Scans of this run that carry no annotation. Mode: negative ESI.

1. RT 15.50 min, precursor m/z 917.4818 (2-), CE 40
mz:
149.135,152.996,210.660,225.961,233.712,281.596,290.089,302.277,542.752,844.568,917.483,922.222,1177.582,1544.842,1545.882
height:
6,16,7,6,6,7,28,11,7,9,100,7,7,15,13

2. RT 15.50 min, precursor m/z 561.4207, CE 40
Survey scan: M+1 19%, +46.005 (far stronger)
mz:
142.075,243.215,302.290,472.901,561.420
height:
13,14,17,13,100

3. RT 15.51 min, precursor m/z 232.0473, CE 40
mz:
59.014,142.926,143.925,232.046
height:
59,21,17,100

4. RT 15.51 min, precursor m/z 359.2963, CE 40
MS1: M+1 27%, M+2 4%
mz:
56.060,59.014,63.998,302.273,302.312,331.054,334.732,359.297
height:
1,1,1,1,2,1,1,100

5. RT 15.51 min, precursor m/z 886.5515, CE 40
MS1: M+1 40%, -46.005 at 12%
mz:
78.959,152.997,195.166,255.234,283.266,302.295,812.515,886.539
height:
92,33,26,100,56,43,60,57

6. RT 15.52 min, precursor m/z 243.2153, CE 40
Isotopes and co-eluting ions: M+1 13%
mz:
95.127,141.929,142.925,209.220,227.183,243.216
height:
5,10,25,8,13,100

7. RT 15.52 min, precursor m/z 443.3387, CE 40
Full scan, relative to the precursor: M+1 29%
mz:
56.076,59.014,139.018,302.281,302.317,359.154
height:
35,55,45,100,67,61

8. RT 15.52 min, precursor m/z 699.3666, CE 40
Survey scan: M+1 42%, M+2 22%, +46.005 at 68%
mz:
78.959,121.048,177.941,281.249,302.298,363.149,389.848,395.174,423.115,455.141,639.392,699.365
height:
14,9,11,16,22,10,11,27,18,19,12,100

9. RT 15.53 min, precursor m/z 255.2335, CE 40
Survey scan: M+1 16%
mz:
63.808,255.234
height:
1,100

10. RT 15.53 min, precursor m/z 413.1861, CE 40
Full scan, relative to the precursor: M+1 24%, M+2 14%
mz:
154.948,168.963,186.974,363.148,381.161,395.175,413.185
height:
22,100,6,4,3,3,11

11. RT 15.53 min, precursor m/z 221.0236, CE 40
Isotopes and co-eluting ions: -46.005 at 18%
mz:
69.017,89.002,177.017,203.013,221.024
height:
2,11,4,3,100

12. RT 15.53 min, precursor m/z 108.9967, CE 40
mz:
76.970,90.986,94.981,108.997
height:
100,6,27,35

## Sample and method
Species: Mus musculus
Acquired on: Thermo Q Exactive HF hybrid Orbitrap
Material: anterior cingulate cortex
Genotype: wild type
Strain: FVB129 (wild-type control for FMR1)
Run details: treatment: WT; chromatography: Reversed phase; Thermo Hypersil GOLD aQ (100 x 2.1mm,1.9um); sample source: Anterior Cingulate Cortex
Title: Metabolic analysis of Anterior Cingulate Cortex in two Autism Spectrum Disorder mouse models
